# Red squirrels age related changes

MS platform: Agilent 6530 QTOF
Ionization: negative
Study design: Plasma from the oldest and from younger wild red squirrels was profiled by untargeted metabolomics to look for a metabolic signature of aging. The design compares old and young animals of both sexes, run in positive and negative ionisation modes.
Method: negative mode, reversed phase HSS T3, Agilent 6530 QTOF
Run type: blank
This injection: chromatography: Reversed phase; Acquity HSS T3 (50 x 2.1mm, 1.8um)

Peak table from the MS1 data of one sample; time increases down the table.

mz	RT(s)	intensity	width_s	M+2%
175.018	68	2.9e3	10	-
433.017	68	2.5e3	12	-
215.032	68	2.4e3	17	-
99.009	68	1.6e3	4	-
196.959	68	1.4e3	5	-
627.138	68	1.3e3	11	-
268.044	71	3.4e3	9	-
187.002	71	1.8e3	13	-
289.067	71	1.9e3	9	-
240.048	72	8.5e3	7	-
391.064	72	1.5e3	3	-
197.807	72	1.4e3	11	-
264.017	72	1.3e3	5	-
247.986	73	7.7e3	6	-
337.019	73	2.8e3	5	-
308.097	73	2.1e3	4	-
195.811	73	1.5e3	10	-
85.030	73	1.5e3	13	-
295.035	73	1.4e3	3	-
347.043	73	1.3e3	3	-
196.023	73	8.8e3	6	-
164.012	73	6.8e3	6	-
166.009	73	2.7e3	5	-
226.013	73	2.1e3	6	-
430.084	73	1.7e3	4	-
399.007	73	1.4e3	5	-
280.063	74	6.4e3	4	-
187.993	74	5.0e3	5	-
288.879	74	2.8e3	5	-
290.875	74	2.6e3	5	-
218.066	74	2.2e3	5	-
331.091	74	2.1e3	7	-
495.020	74	1.6e3	7	-
298.006	74	1.4e3	5	-
133.050	75	2.7e3	7	-
115.004	76	2.3e3	5	-
88.041	77	1.6e3	4	-
160.061	77	5.6e3	5	-
242.062	77	1.3e3	2	-
155.014	78	2.4e3	8	-
171.038	78	1.3e3	6	-
404.128	78	1.4e3	4	-
957.970	78	1.2e3	85	-
218.040	79	1.6e3	5	-
383.123	80	8.1e3	4	-
238.025	80	7.0e3	7	39
216.043	80	4.3e3	6	-
185.006	80	3.9e3	5	-
441.080	80	1.9e3	7	-
316.040	80	1.6e3	5	-
217.035	80	1.4e3	6	-
73.030	80	6.4e3	5	-
229.033	80	4.2e3	5	-
320.074	80	3.3e3	5	-
188.055	80	2.2e3	5	-
315.045	80	1.6e3	20	-
399.097	80	1.4e3	6	-
174.977	81	6.4e3	6	-
257.029	81	4.9e3	3	-
219.080	81	3.9e3	6	-
342.054	81	3.7e3	3	-
236.970	81	3.0e3	6	-
300.017	81	2.3e3	8	-
176.975	81	2.2e3	5	-
463.151	81	3.0e3	4	-
99.009	81	1.6e3	4	-
361.091	82	7.2e3	5	6
222.991	83	3.0e3	10	-
244.065	83	2.6e3	5	-
341.032	83	2.5e3	6	-
245.063	83	1.4e3	6	-
205.033	83	1.4e3	8	-
333.094	83	5.4e3	6	-
260.026	83	5.1e3	5	-
347.110	83	3.7e3	4	-
283.040	83	1.4e3	9	-
215.050	84	5.7e3	4	-
113.021	84	4.2e3	11	-
320.066	85	1.3e3	5	-
161.045	85	8.7e3	5	-
187.004	86	2.2e3	9	-
215.045	87	4.7e3	3	-
92.928	88	1.4e3	23	-
247.040	89	4.0e3	7	-
232.029	90	5.9e3	4	-
119.036	90	3.1e3	150	-
199.032	90	1.5e3	5	-
129.021	90	1.4e3	3	-
145.058	90	1.3e3	9	-
188.040	90	6.1e3	5	-
133.050	90	3.2e3	6	-
173.013	90	2.1e3	6	-
293.071	90	1.4e3	3	-
199.072	91	2.1e3	18	-
190.038	91	2.0e3	5	-
88.041	91	1.7e3	5	-
218.998	91	1.5e3	18	-
231.134	91	6.8e3	4	-
177.035	91	2.4e3	6	-
290.931	91	2.1e3	11	-
257.078	91	1.9e3	7	-
244.070	91	1.8e3	5	-
259.124	91	1.4e3	4	-
256.115	92	5.5e3	6	-
389.186	92	3.0e3	5	-
547.328	92	2.8e3	9	-
258.046	92	2.7e3	5	-
242.098	92	2.0e3	6	-
311.133	92	1.4e3	5	-
265.991	92	1.3e3	3	-
229.071	92	5.1e3	6	-
338.181	92	2.8e3	5	-
154.920	92	1.9e3	26	-
73.030	92	1.9e3	5	-
253.092	93	7.8e3	8	-
292.927	93	2.4e3	11	-
226.074	93	2.3e3	11	-
250.033	93	1.6e3	13	-
219.003	93	1.4e3	4	-
239.025	94	6.0e3	6	-
242.100	94	2.2e3	15	-
174.077	94	2.0e3	8	-
241.024	94	2.0e3	6	-
201.044	94	1.6e3	10	-
169.061	94	1.5e3	6	-
258.144	94	1.9e3	4	-
260.050	94	1.6e3	6	-
342.000	94	1.4e3	26	-
190.044	95	1.8e3	7	-
257.958	95	2.2e3	9	-
377.150	95	1.4e3	10	-
265.988	95	1.4e3	8	-
164.836	96	3.3e3	64	-
266.061	96	2.1e3	13	-
345.132	96	1.3e3	11	-
351.149	96	1.6e3	10	-
283.163	97	3.9e3	10	-
462.240	97	2.7e3	9	-
165.037	97	2.2e3	10	-
177.033	97	1.8e3	4	-
260.047	97	1.6e3	5	-
135.028	97	1.4e3	8	-
341.999	97	1.4e3	6	-
361.104	97	1.3e3	12	-
255.960	97	4.2e3	10	-
217.030	97	4.0e3	12	-
147.064	97	2.7e3	7	-
303.051	97	2.5e3	8	-
222.043	97	1.9e3	7	-
205.035	98	4.7e3	4	-
304.095	98	2.1e3	6	-
305.053	98	1.3e3	3	-
199.072	98	3.9e3	11	-
351.075	98	1.3e3	7	-
229.069	99	6.9e3	6	-
162.994	99	4.1e3	16	-
215.052	101	5.5e3	11	-
189.028	102	1.4e3	4	-
201.034	103	1.3e3	9	-
128.052	104	2.6e3	9	-
164.946	105	2.1e3	10	-
257.819	105	2.8e3	45	-
197.808	105	1.7e3	17	-
140.989	105	1.5e3	13	-
142.050	105	1.4e3	5	-
111.009	105	1.4e3	5	-
195.810	105	1.4e3	16	-
154.999	106	2.1e3	6	-
255.822	107	2.6e3	46	-
218.994	109	1.5e3	11	-
227.905	109	1.5e3	9	-
222.990	109	3.4e3	8	-
161.040	109	3.4e3	5	-
219.076	109	1.6e3	7	-
207.084	109	1.4e3	3	-
160.998	110	8.2e3	16	-
129.055	110	1.6e3	7	-
286.073	110	2.5e3	4	-
335.054	111	1.6e3	9	-
129.020	111	4.0e3	10	-
208.975	111	1.8e3	7	-
144.066	112	2.6e3	5	-
303.050	112	2.0e3	8	43
197.056	113	4.4e3	7	-
162.038	113	2.6e3	3	-
287.913	113	2.0e3	10	-
187.027	114	4.0e3	16	-
219.999	114	1.4e3	8	-
189.026	114	2.0e3	7	-
183.048	114	1.8e3	9	-
218.003	115	4.0e3	7	-
196.020	115	2.8e3	8	-
285.916	115	2.5e3	9	-
228.031	115	6.9e3	7	6
272.057	115	1.4e3	8	-
296.018	115	1.3e3	7	-
279.993	115	1.2e3	8	-
320.886	116	1.4e3	8	-
164.942	118	1.8e3	11	-
259.129	119	1.4e3	5	-
